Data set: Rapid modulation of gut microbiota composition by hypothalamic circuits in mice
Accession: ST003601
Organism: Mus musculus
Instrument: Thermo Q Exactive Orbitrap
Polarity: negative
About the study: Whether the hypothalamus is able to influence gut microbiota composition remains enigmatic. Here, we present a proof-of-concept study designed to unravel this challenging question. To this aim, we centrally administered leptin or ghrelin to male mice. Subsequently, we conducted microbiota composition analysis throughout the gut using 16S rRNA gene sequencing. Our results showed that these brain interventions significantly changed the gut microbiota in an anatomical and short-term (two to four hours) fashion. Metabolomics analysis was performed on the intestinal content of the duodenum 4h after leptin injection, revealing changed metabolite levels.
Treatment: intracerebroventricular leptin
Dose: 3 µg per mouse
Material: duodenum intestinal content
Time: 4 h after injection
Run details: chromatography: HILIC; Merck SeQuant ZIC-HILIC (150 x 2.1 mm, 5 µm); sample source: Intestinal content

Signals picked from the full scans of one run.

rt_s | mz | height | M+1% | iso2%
1077 | 122.8955 | 3.9e4 | - | -
1077 | 185.0132 | 3.9e4 | - | -
1077 | 190.8595 | 3.4e4 | - | -
1077 | 242.9435 | 3.0e4 | - | -
1077 | 451.2704 | 2.7e4 | - | -
1077 | 152.9971 | 2.7e4 | - | -
1080 | 91.0123 | 1.9e5 | - | -
1080 | 317.1831 | 8.2e4 | - | -
1080 | 142.9763 | 4.2e4 | - | -
1080 | 156.0315 | 2.6e4 | - | -
1083 | 90.9814 | 4.1e5 | - | -
1083 | 91.0149 | 1.1e5 | - | -
1083 | 104.9551 | 4.9e4 | - | -
1083 | 114.0209 | 4.4e4 | - | -
1083 | 325.2386 | 2.9e4 | - | -
1086 | 274.1518 | 2.8e5 | - | -
1086 | 347.1939 | 1.9e5 | - | -
1086 | 229.0052 | 6.7e4 | - | -
1086 | 90.9875 | 6.6e4 | - | -
1086 | 140.0366 | 5.5e4 | - | -
1086 | 467.3015 | 3.8e4 | - | -
1086 | 160.0626 | 3.3e4 | - | -
1090 | 230.1262 | 8.7e4 | - | -
1090 | 274.1404 | 4.3e4 | - | -
1090 | 199.1097 | 4.0e4 | - | -
1090 | 130.0408 | 3.5e4 | - | -
1090 | 145.9509 | 3.0e4 | - | -
1093 | 61.9897 | 4.1e4 | - | -
1096 | 216.1358 | 5.9e5 | - | -
1096 | 112.0417 | 4.5e4 | - | -
1099 | 63.9926 | 7.1e4 | - | -
1099 | 88.9886 | 4.8e4 | - | -
1099 | 61.9900 | 3.5e4 | - | -
1106 | 246.1460 | 8.0e5 | - | -
1106 | 91.0276 | 4.1e5 | - | -
1106 | 570.2282 | 1.3e5 | - | -
1106 | 314.1333 | 1.1e5 | - | -
1106 | 303.1674 | 7.9e4 | - | -
1106 | 116.9084 | 4.6e4 | - | -
1106 | 134.0010 | 4.2e4 | - | -
1106 | 227.1407 | 3.7e4 | - | -
1106 | 129.0318 | 3.6e4 | - | -
1106 | 139.0049 | 2.6e4 | - | -
1109 | 105.0205 | 6.5e5 | - | -
1109 | 115.0050 | 5.9e5 | - | -
1109 | 146.0293 | 5.8e5 | 19 | -
1109 | 209.0674 | 4.9e5 | - | -
1109 | 219.0151 | 4.7e5 | - | -
1109 | 149.0470 | 3.9e5 | - | -
1109 | 207.0517 | 3.9e5 | - | -
1109 | 158.8478 | 3.7e5 | - | -
1109 | 148.0450 | 3.4e5 | - | -
1109 | 71.0139 | 3.1e5 | - | -
1109 | 131.0362 | 2.9e5 | - | -
1109 | 218.9653 | 2.6e5 | - | -
1109 | 202.1205 | 2.4e5 | - | -
1109 | 173.0100 | 2.2e5 | - | -
1109 | 166.8342 | 1.9e5 | - | -
1109 | 126.0321 | 1.7e5 | - | -
1109 | 160.0449 | 1.6e5 | - | -
1109 | 193.0362 | 1.6e5 | - | -
1109 | 161.0467 | 1.5e5 | - | -
1109 | 119.0362 | 1.5e5 | - | -
1109 | 123.0628 | 1.3e5 | - | -
1109 | 74.0249 | 1.3e5 | - | -
1109 | 114.0573 | 1.2e5 | - | -
1109 | 73.0296 | 1.1e5 | - | -
1109 | 151.0624 | 9.3e4 | - | -
1109 | 179.0573 | 8.6e4 | - | -
1109 | 172.0990 | 8.5e4 | - | -
1109 | 113.0006 | 7.3e4 | - | -
1109 | 177.0415 | 7.2e4 | - | -
1109 | 282.1227 | 5.7e4 | - | -
1109 | 236.0052 | 5.4e4 | - | -
1109 | 248.0779 | 5.1e4 | - | -
1109 | 170.9454 | 4.3e4 | - | -
1109 | 151.0412 | 3.7e4 | - | -
1109 | 190.0553 | 3.2e4 | - | -
1109 | 176.0396 | 2.8e4 | - | -
1112 | 248.9220 | 1.9e5 | - | -
1112 | 182.9979 | 1.1e5 | - | -
1112 | 197.0675 | 9.6e4 | - | -
1112 | 91.0294 | 7.3e4 | - | -
1112 | 84.9437 | 4.3e4 | - | -
1112 | 450.2859 | 3.9e4 | - | -
1115 | 260.1362 | 4.4e5 | - | -
1115 | 113.0258 | 8.2e4 | - | -
1115 | 229.0062 | 6.6e4 | - | -
1115 | 217.9923 | 3.7e4 | - | -
1119 | 115.0161 | 4.9e4 | - | -
1119 | 237.9504 | 4.7e4 | - | -
1119 | 400.2793 | 4.6e4 | - | -
1119 | 178.9783 | 3.7e4 | - | -
1122 | 68.9958 | 3.4e5 | - | -
1122 | 90.9935 | 1.8e5 | - | -
1122 | 259.1409 | 1.8e5 | - | -
1122 | 182.8977 | 3.4e4 | - | -
1122 | 333.1782 | 2.9e4 | - | -
1122 | 312.1311 | 2.8e4 | - | -
1122 | 283.2644 | 2.8e4 | - | -
1125 | 91.0276 | 4.5e5 | - | -
1125 | 273.1566 | 1.8e5 | - | -
1125 | 216.1360 | 1.3e5 | - | -
1125 | 155.0474 | 4.6e4 | - | -
1125 | 327.0947 | 4.3e4 | - | -
1125 | 143.0724 | 2.9e4 | - | -
1128 | 627.2504 | 7.5e4 | - | -
1128 | 96.0100 | 4.8e4 | - | -
1128 | 159.9874 | 3.2e4 | - | -
1128 | 269.0884 | 2.9e4 | - | -
1128 | 171.1037 | 2.7e4 | - | -
1128 | 136.9110 | 2.7e4 | - | -
1131 | 68.9958 | 3.2e5 | - | -
1131 | 289.1516 | 5.1e4 | - | -
1131 | 325.2387 | 4.3e4 | - | -
1131 | 69.0094 | 4.0e4 | - | -
1131 | 118.9053 | 3.8e4 | - | -
1135 | 232.1305 | 4.4e5 | - | -
1135 | 90.9823 | 2.8e5 | - | -
1135 | 295.1261 | 1.0e5 | - | -
1135 | 91.0212 | 9.9e4 | - | -
1135 | 300.1178 | 9.0e4 | - | -
1135 | 423.2754 | 7.9e4 | - | -
1135 | 144.9930 | 4.5e4 | - | -
1135 | 135.9723 | 3.6e4 | - | -
1135 | 238.9320 | 2.6e4 | - | -
1138 | 115.0414 | 6.6e4 | - | -
1138 | 112.0417 | 5.0e4 | - | -
1138 | 188.9339 | 4.7e4 | - | -
1138 | 156.0677 | 3.5e4 | - | -
1141 | 73.9708 | 5.8e4 | - | -
1141 | 82.9466 | 5.1e4 | - | -
1141 | 169.0629 | 2.9e4 | - | -
1141 | 218.9827 | 2.7e4 | - | -
1144 | 145.9509 | 6.1e4 | - | -
1144 | 185.0575 | 4.1e4 | - | -
1144 | 190.0189 | 3.2e4 | - | -
1144 | 450.2860 | 3.1e4 | - | -
1147 | 129.0570 | 2.3e5 | - | -
1147 | 71.0139 | 2.1e5 | - | -
1147 | 92.0351 | 8.1e4 | - | -
1147 | 115.0161 | 4.3e4 | - | -
1151 | 104.9551 | 5.5e4 | - | -
1151 | 62.9853 | 5.0e4 | - | -
1151 | 178.9214 | 3.5e4 | - | -
1151 | 304.2362 | 3.4e4 | - | -
1154 | 166.8341 | 1.2e5 | - | -
1154 | 265.9505 | 5.5e4 | - | -
1157 | 170.8343 | 3.3e5 | - | -
1157 | 168.8373 | 2.0e5 | - | -
1157 | 172.8310 | 2.0e5 | - | -
1157 | 245.8948 | 8.1e4 | - | -
1157 | 235.9264 | 7.0e4 | - | -
1157 | 141.0318 | 3.6e4 | - | -
1160 | 197.8529 | 1.8e5 | - | -
1160 | 195.8559 | 1.7e5 | - | -
1160 | 199.8506 | 9.9e4 | - | -
1160 | 174.8300 | 9.2e4 | - | -
1160 | 181.9482 | 8.7e4 | - | -
1160 | 84.9437 | 4.0e4 | - | -
1160 | 82.9465 | 4.0e4 | - | -
1160 | 201.8487 | 3.5e4 | - | -
1164 | 90.9809 | 4.6e5 | - | -
1164 | 146.9731 | 5.4e4 | - | -
1164 | 162.9835 | 4.0e4 | - | -
1164 | 173.0577 | 3.5e4 | - | -
1164 | 61.9900 | 3.3e4 | - | -
1167 | 116.9085 | 4.3e4 | - | -
1167 | 127.0526 | 3.4e4 | - | -
1170 | 68.9958 | 2.8e5 | - | -
1170 | 159.9731 | 8.0e4 | - | -
1170 | 209.9496 | 5.9e4 | - | -
1170 | 196.9476 | 4.1e4 | - | -
1173 | 91.0289 | 3.6e5 | - | -
1173 | 124.9852 | 7.2e4 | - | -
1173 | 82.9466 | 4.3e4 | - | -
1173 | 154.9294 | 4.0e4 | - | -
1173 | 130.9935 | 3.5e4 | - | -
1176 | 255.8220 | 3.0e5 | - | -
1176 | 257.8191 | 2.7e5 | - | -
1176 | 197.8086 | 2.5e5 | - | -
1176 | 243.8993 | 1.8e5 | - | -
1176 | 259.8159 | 9.8e4 | - | -
1176 | 185.0940 | 7.6e4 | - | -
1176 | 188.8956 | 5.6e4 | - | -
1176 | 226.9096 | 3.8e4 | - | -
1176 | 165.0568 | 3.7e4 | - | -
1176 | 216.8834 | 3.0e4 | - | -
1180 | 144.9245 | 2.7e4 | - | -
1183 | 124.0415 | 4.0e4 | - | -
1183 | 157.8845 | 3.9e4 | - | -
1183 | 214.9542 | 3.7e4 | - | -
1183 | 191.8629 | 2.9e4 | - | -
1186 | 231.9439 | 1.3e5 | - | -
1186 | 215.8809 | 7.9e4 | - | -
1186 | 118.9053 | 5.0e4 | - | -
1186 | 88.9886 | 5.0e4 | - | -
1186 | 190.0189 | 4.8e4 | - | -
1186 | 289.9019 | 3.8e4 | - | -
1186 | 292.9867 | 3.0e4 | - | -
